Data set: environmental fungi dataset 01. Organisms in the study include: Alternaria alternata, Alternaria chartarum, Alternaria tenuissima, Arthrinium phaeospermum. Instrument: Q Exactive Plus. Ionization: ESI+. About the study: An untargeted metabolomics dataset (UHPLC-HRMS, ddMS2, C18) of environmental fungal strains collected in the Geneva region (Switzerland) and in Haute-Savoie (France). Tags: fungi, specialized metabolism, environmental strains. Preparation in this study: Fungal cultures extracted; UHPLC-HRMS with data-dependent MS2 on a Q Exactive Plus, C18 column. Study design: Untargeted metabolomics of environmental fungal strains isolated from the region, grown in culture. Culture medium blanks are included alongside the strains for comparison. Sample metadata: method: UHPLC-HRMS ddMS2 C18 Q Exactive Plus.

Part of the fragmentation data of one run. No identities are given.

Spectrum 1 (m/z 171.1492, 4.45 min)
"m/z","I(rel)"
"55.0551","82"
"57.0707","33"
"69.0706","27"
"72.0452","612"
"83.0863","142"
"87.0447","67"
"89.0716","597"
"97.0084","52"
"126.9557","29"
"130.0082","26"
"148.0191","55"
"171.1494","999"

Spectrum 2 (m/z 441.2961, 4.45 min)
"m/z","I(rel)"
"73.0656","32"
"86.0972","876"
"100.1127","880"
"186.1488","192"
"196.1336","103"
"200.1645","164"
"210.1487","40"
"214.1440","411"
"228.1599","354"
"314.1971","239"
"328.2128","193"
"441.2965","999"

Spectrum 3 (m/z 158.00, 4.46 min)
"m/z","I(rel)"
"78.9977","148"
"97.0082","498"
"102.0918","33"
"106.9924","259"
"125.0028","999"
"139.0181","49"

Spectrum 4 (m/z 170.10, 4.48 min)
"m/z","I(rel)"
"55.9353","46"
"88.9690","21"
"92.0502","117"
"93.0579","191"
"114.9717","16"
"128.9511","235"
"128.9711","18"
"146.9616","213"
"146.9804","42"
"153.0700","8"
"170.0966","999"

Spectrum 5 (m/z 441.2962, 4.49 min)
"m/z","I(rel)"
"73.0657","29"
"86.0972","748"
"100.1126","752"
"186.1490","144"
"196.1340","62"
"200.1647","142"
"210.1489","76"
"214.1441","301"
"228.1595","289"
"314.1965","125"
"328.2117","170"
"441.2964","999"

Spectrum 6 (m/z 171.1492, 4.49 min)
"m/z","I(rel)"
"55.0551","97"
"72.0452","556"
"83.0863","144"
"87.0448","32"
"89.0716","550"
"97.0082","44"
"130.0081","25"
"144.9659","28"
"148.0187","35"
"171.1493","999"

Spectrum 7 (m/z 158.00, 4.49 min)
"m/z","I(rel)"
"78.9978","154"
"97.0082","529"
"102.0920","34"
"106.9925","265"
"125.0028","999"
"139.0182","49"
"148.0186","35"

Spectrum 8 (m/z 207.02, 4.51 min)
"m/z","I(rel)"
"55.0187","414"
"115.0215","69"
"115.9645","999"
"116.9721","267"
"129.9801","33"
"133.9749","437"
"143.0165","423"
"156.9902","52"
"165.9911","114"
"175.0431","38"
"184.0018","240"

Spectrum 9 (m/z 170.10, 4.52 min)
"m/z","I(rel)"
"55.9353","51"
"65.0394","17"
"67.0825","10"
"88.9691","23"
"92.0502","116"
"93.0579","177"
"128.9510","229"
"128.9713","19"
"146.9615","173"
"146.9802","33"
"160.9766","7"
"170.0965","999"

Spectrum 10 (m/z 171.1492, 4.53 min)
"m/z","I(rel)"
"55.0551","108"
"69.0705","26"
"72.0452","533"
"83.0862","130"
"88.9530","23"
"89.0716","532"
"97.0081","52"
"130.0080","23"
"148.0186","55"
"171.1493","999"

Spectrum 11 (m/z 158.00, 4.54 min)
"m/z","I(rel)"
"78.9978","147"
"97.0082","535"
"102.0921","31"
"106.9925","274"
"125.0028","999"
"139.0184","56"
"148.0186","34"

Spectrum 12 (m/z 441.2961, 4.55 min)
"m/z","I(rel)"
"86.0972","852"
"100.1127","999"
"186.1494","183"
"196.1349","31"
"200.1645","187"
"210.1488","43"
"214.1442","349"
"228.1596","376"
"314.1970","69"
"318.3153","32"
"328.2120","74"
"342.6859","31"
"427.0354","38"
"441.2970","874"

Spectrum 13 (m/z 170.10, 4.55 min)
"m/z","I(rel)"
"55.9353","47"
"70.9584","11"
"88.9691","25"
"92.0501","110"
"93.0579","216"
"113.9639","7"
"128.9511","238"
"146.9615","212"
"146.9816","22"
"153.0703","8"
"170.0966","999"

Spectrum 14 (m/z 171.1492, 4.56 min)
"m/z","I(rel)"
"55.0551","120"
"69.0706","24"
"72.0452","627"
"83.0862","157"
"88.9530","26"
"89.0716","620"
"93.0581","19"
"94.0609","24"
"97.0080","39"
"130.0081","26"
"148.0185","50"
"171.1493","999"

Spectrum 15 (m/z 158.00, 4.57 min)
"m/z","I(rel)"
"78.9978","161"
"97.0082","483"
"102.0921","38"
"106.9924","280"
"125.0028","999"
"139.0184","58"
"148.0188","38"

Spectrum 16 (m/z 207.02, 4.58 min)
"m/z","I(rel)"
"55.0188","344"
"74.9383","33"
"115.0215","80"
"115.9645","999"
"116.9721","292"
"133.9747","438"
"143.0162","447"
"156.9909","81"
"165.9914","95"
"175.0426","78"
"184.0016","328"

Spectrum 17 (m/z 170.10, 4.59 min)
"m/z","I(rel)"
"55.9353","32"
"65.0394","8"
"70.9586","8"
"87.9453","7"
"88.9690","28"
"92.0502","134"
"93.0579","190"
"114.9716","9"
"128.9510","212"
"146.9616","168"
"146.9802","26"
"153.0704","8"
"170.0966","999"

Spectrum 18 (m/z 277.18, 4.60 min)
"m/z","I(rel)"
"57.0708","203"
"179.1068","115"
"235.1694","527"
"277.1801","999"

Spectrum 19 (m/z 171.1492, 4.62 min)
"m/z","I(rel)"
"55.0551","128"
"72.0452","563"
"83.0862","167"
"89.0716","605"
"94.0613","26"
"97.0083","42"
"148.0185","37"
"171.1493","999"

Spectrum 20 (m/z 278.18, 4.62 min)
"m/z","I(rel)"
"57.0708","146"
"58.0740","50"
"179.1064","33"
"180.1103","56"
"201.9231","11"
"213.9227","54"
"231.9329","16"
"235.1696","57"
"236.1728","368"
"278.1834","999"

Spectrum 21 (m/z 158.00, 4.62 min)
"m/z","I(rel)"
"78.9978","147"
"97.0082","476"
"102.0917","39"
"106.9924","275"
"125.0028","999"
"139.0183","42"
"148.0187","33"

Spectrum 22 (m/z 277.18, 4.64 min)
"m/z","I(rel)"
"57.0708","187"
"123.0447","15"
"179.1069","90"
"219.1379","15"
"235.1694","468"
"277.1801","999"

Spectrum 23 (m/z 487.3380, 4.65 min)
"m/z","I(rel)"
"58.0659","39"
"86.0971","999"
"100.1126","840"
"186.1489","214"
"200.1647","195"
"214.1437","698"
"228.1596","595"
"487.3394","113"

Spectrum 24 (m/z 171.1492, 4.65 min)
"m/z","I(rel)"
"55.0552","97"
"69.0707","26"
"72.0452","560"
"83.0862","144"
"88.9532","23"
"89.0716","579"
"97.0081","35"
"130.0084","22"
"148.0179","41"
"171.1493","999"

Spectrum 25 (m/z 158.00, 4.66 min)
"m/z","I(rel)"
"78.9978","145"
"97.0082","490"
"102.0918","36"
"106.9925","261"
"125.0028","999"
"139.0186","50"
"148.0186","33"

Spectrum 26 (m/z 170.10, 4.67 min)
"m/z","I(rel)"
"55.9352","32"
"65.0393","9"
"70.9586","9"
"88.9692","29"
"92.0501","150"
"93.0579","199"
"113.9637","7"
"114.9716","9"
"128.9510","205"
"128.9713","8"
"146.9615","181"
"146.9805","33"
"152.0628","6"
"170.0965","999"

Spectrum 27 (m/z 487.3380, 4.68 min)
"m/z","I(rel)"
"73.0655","33"
"86.0971","755"
"100.1126","999"
"186.1494","168"
"200.1649","216"
"214.1439","573"
"228.1595","842"
"487.3386","81"

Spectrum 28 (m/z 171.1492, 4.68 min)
"m/z","I(rel)"
"55.0551","104"
"69.0706","32"
"72.0452","588"
"83.0862","161"
"89.0716","588"
"97.0080","39"
"148.0188","45"
"171.1493","999"

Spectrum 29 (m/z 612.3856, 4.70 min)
"m/z","I(rel)"
"55.0551","34"
"58.0660","410"
"84.0815","37"
"86.0971","998"
"158.1178","65"
"168.1020","197"
"186.1128","154"
"186.1489","133"
"196.1334","543"
"214.1439","280"
"286.1649","112"
"314.1957","39"
"399.2480","53"
"612.3860","999"

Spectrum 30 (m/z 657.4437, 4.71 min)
"m/z","I(rel)"
"58.0660","359"
"86.0971","916"
"158.1176","67"
"168.1021","219"
"168.1391","28"
"186.1126","174"
"186.1490","119"
"196.1334","682"
"214.1439","369"
"286.1650","81"
"314.1968","37"
"399.2503","89"
"499.3018","109"
"612.3879","64"
"657.4438","999"

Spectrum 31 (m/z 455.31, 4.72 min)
"m/z","I(rel)"
"100.1126","999"
"200.1646","176"
"210.1490","74"
"228.1595","340"
"328.2119","153"
"455.3119","480"

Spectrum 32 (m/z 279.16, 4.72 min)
"m/z","I(rel)"
"57.0708","176"
"67.0551","99"
"81.0706","114"
"95.0862","95"
"109.1016","33"
"121.0289","37"
"149.0235","999"
"167.0342","35"

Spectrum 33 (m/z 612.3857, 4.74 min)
"m/z","I(rel)"
"58.0661","357"
"84.0815","33"
"86.0971","999"
"158.1177","67"
"168.1021","201"
"186.1127","160"
"186.1490","155"
"196.1335","535"
"214.1439","292"
"286.1647","124"
"314.1967","42"
"399.2506","46"
"612.3862","940"

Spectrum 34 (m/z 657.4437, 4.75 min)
"m/z","I(rel)"
"58.0661","188"
"86.0971","718"
"158.1183","22"
"168.1024","174"
"186.1126","167"
"186.1491","95"
"196.1334","405"
"214.1438","259"
"286.1658","64"
"399.2505","69"
"499.3035","58"
"612.3839","29"
"657.4437","999"

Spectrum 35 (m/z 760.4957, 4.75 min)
"m/z","I(rel)"
"55.0551","31"
"86.0971","999"
"100.1126","313"
"186.1489","183"
"200.1646","61"
"214.1439","406"
"228.1596","179"
"314.1964","129"
"441.2950","74"
"547.3599","72"
"742.4835","35"
"760.4951","271"

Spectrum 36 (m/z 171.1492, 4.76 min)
"m/z","I(rel)"
"55.0552","99"
"69.0706","28"
"72.0452","555"
"83.0862","127"
"89.0716","611"
"97.0080","28"
"148.0184","34"
"171.1494","999"

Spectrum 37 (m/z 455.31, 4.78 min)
"m/z","I(rel)"
"58.0660","37"
"100.1126","999"
"200.1647","196"
"210.1487","92"
"228.1597","361"
"328.2125","193"
"455.3119","605"

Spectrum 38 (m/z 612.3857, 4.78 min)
"m/z","I(rel)"
"55.0550","40"
"58.0660","370"
"84.0816","46"
"86.0971","991"
"158.1180","66"
"168.1020","246"
"186.1125","193"
"186.1490","156"
"196.1334","560"
"214.1439","314"
"286.1649","143"
"314.1965","59"
"399.2506","46"
"499.3007","39"
"612.3859","999"

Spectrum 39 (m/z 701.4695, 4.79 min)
"m/z","I(rel)"
"69.0707","76"
"84.0815","35"
"86.0971","33"
"88.0400","131"
"100.1126","999"
"130.0864","157"
"200.1648","165"
"210.1491","429"
"228.1595","347"
"328.2144","32"
"666.4296","38"
"684.4443","467"
"701.4700","310"

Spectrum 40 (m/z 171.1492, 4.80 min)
"m/z","I(rel)"
"55.0552","88"
"69.0707","28"
"72.0452","573"
"83.0862","132"
"89.0716","605"
"97.0081","28"
"148.0182","31"
"171.1493","999"

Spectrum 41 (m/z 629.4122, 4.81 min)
"m/z","I(rel)"
"58.0661","370"
"86.0971","999"
"158.1183","55"
"168.1021","218"
"186.1128","183"
"186.1490","159"
"196.1334","659"
"214.1440","394"
"286.1649","80"
"399.2494","123"
"499.3025","66"
"612.3857","708"
"629.4132","589"

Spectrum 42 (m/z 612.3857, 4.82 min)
"m/z","I(rel)"
"55.0551","31"
"58.0660","310"
"86.0971","947"
"158.1176","40"
"168.1020","183"
"186.1131","166"
"186.1487","146"
"196.1332","457"
"214.1438","245"
"286.1630","114"
"612.3859","999"

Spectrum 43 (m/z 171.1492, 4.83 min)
"m/z","I(rel)"
"55.0552","110"
"69.0706","25"
"72.0452","560"
"83.0862","130"
"89.0716","531"
"94.0612","23"
"97.0081","28"
"148.0186","30"
"171.1493","999"

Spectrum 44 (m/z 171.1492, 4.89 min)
"m/z","I(rel)"
"55.0551","100"
"69.0706","30"
"72.0452","565"
"83.0863","142"
"89.0716","632"
"97.0081","27"
"148.0183","27"
"171.1493","999"

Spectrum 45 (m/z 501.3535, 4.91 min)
"m/z","I(rel)"
"100.1126","999"
"200.1649","163"
"228.1597","662"
"501.3569","50"

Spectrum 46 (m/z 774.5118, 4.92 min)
"m/z","I(rel)"
"100.1127","999"
"200.1647","221"
"228.1597","423"
"328.2122","77"
"455.3120","73"
"547.3600","47"
"774.5112","179"

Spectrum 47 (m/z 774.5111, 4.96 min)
"m/z","I(rel)"
"69.0707","39"
"100.1127","999"
"200.1646","213"
"228.1597","475"
"328.2126","88"
"455.3115","67"
"547.3577","75"
"756.4902","44"
"774.5111","202"

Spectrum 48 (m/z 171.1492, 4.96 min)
"m/z","I(rel)"
"55.0552","86"
"69.0706","26"
"72.0452","532"
"83.0863","141"
"89.0716","546"
"94.0609","22"
"171.1494","999"

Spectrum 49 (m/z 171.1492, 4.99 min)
"m/z","I(rel)"
"55.0551","97"
"69.0706","32"
"72.0452","634"
"83.0862","162"
"89.0716","603"
"94.0609","23"
"148.0187","42"
"171.1493","999"

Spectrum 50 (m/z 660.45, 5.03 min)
"m/z","I(rel)"
"58.0660","31"
"83.0498","39"
"84.0815","35"
"86.0972","999"
"87.1004","271"
"100.1128","87"
"168.1385","37"
"186.1494","48"
"187.1523","51"
"196.1334","269"
"197.1369","213"
"198.1395","93"
"214.1439","116"
"215.1474","100"
"216.1503","67"
"315.2010","37"
"642.4188","37"
"643.4266","490"
"660.4490","312"

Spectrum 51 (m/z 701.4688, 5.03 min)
"m/z","I(rel)"
"86.0972","999"
"100.1127","200"
"186.1490","145"
"196.1335","597"
"210.1490","108"
"214.1441","379"
"228.1599","58"
"314.1971","73"
"427.2826","32"
"527.3333","60"
"640.3137","31"
"640.4174","738"
"658.4243","30"
"684.4411","68"
"701.4661","68"

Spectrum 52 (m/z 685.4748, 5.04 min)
"m/z","I(rel)"
"86.0972","999"
"100.1127","92"
"186.1491","142"
"196.1335","652"
"210.1492","71"
"214.1440","416"
"314.1964","94"
"427.2810","67"
"527.3328","69"
"640.4160","31"
"685.4755","855"

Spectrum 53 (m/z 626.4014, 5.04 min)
"m/z","I(rel)"
"55.0550","23"
"58.0660","303"
"69.0708","21"
"86.0972","576"
"100.1128","496"
"158.1189","59"
"168.1021","169"
"182.1178","31"
"186.1133","108"
"186.1498","75"
"196.1336","279"
"200.1647","81"
"210.1495","246"
"214.1438","215"
"228.1596","128"
"286.1658","91"
"370.8712","18"
"513.3195","19"
"626.4015","999"

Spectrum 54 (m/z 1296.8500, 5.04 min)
"m/z","I(rel)"
"100.1127","66"
"186.1490","137"
"196.1335","676"
"210.1491","71"
"214.1440","366"
"228.1597","31"
"314.1967","51"
"427.2810","78"
"527.3336","151"
"640.4171","161"
"657.4443","999"

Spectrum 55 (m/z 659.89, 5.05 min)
"m/z","I(rel)"
"58.0659","31"
"86.0971","999"
"87.1004","224"
"100.1127","70"
"186.1490","100"
"187.1526","55"
"196.1335","397"
"197.1368","243"
"198.1393","85"
"214.1439","207"
"215.1475","139"
"216.1493","55"
"315.1992","44"
"529.3390","32"
"642.4234","500"
"659.8914","59"

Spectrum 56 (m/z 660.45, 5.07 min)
"m/z","I(rel)"
"55.0551","33"
"86.0972","999"
"87.1004","299"
"88.1039","31"
"100.1129","92"
"186.1493","65"
"187.1522","46"
"196.1335","309"
"197.1367","228"
"198.1398","112"
"199.1418","30"
"210.1493","44"
"214.1444","127"
"215.1476","164"
"216.1500","69"
"315.1990","32"
"316.2029","34"
"530.3435","38"
"643.4266","619"

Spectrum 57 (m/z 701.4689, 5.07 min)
"m/z","I(rel)"
"55.0552","41"
"86.0972","999"
"100.1126","298"
"186.1493","123"
"196.1336","593"
"210.1500","133"
"214.1438","303"
"228.1600","82"
"314.1960","82"
"427.2824","36"
"527.3323","69"
"640.4177","781"
"701.4680","104"

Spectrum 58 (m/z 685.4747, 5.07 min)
"m/z","I(rel)"
"86.0972","999"
"100.1126","89"
"186.1492","125"
"196.1336","566"
"210.1491","68"
"214.1440","320"
"228.1601","33"
"314.1959","77"
"427.2819","47"
"527.3334","50"
"640.4218","44"
"685.4753","855"

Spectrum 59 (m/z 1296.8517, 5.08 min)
"m/z","I(rel)"
"100.1127","75"
"186.1491","117"
"196.1335","532"
"210.1490","67"
"214.1440","288"
"314.1971","35"
"427.2815","58"
"527.3330","108"
"640.4179","167"
"657.4442","999"

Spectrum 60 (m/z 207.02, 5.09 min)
"m/z","I(rel)"
"55.0188","231"
"115.9645","999"
"116.9724","266"
"133.9749","474"
"143.0164","319"
"156.9911","69"
"165.9909","118"
"184.0018","311"

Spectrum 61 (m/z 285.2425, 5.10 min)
"m/z","I(rel)"
"55.0551","18"
"57.0344","85"
"57.0708","230"
"67.0551","51"
"69.0708","65"
"71.0864","197"
"81.0707","79"
"83.0864","38"
"85.1019","111"
"89.0604","31"
"95.0862","132"
"97.1020","32"
"103.0758","18"
"109.1018","71"
"111.1174","22"
"123.1170","30"
"211.2057","58"
"229.2169","60"
"233.8995","19"
"238.8804","13"
"261.8956","38"
"285.2428","999"

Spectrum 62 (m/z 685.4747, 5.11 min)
"m/z","I(rel)"
"55.0551","31"
"86.0971","999"
"100.1127","98"
"186.1492","125"
"196.1334","530"
"210.1494","54"
"214.1438","319"
"314.1959","61"
"427.2791","55"
"527.3320","51"
"640.4163","43"
"685.4750","705"

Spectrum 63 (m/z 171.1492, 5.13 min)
"m/z","I(rel)"
"55.0552","94"
"72.0452","545"
"83.0863","161"
"89.0717","586"
"171.1495","999"
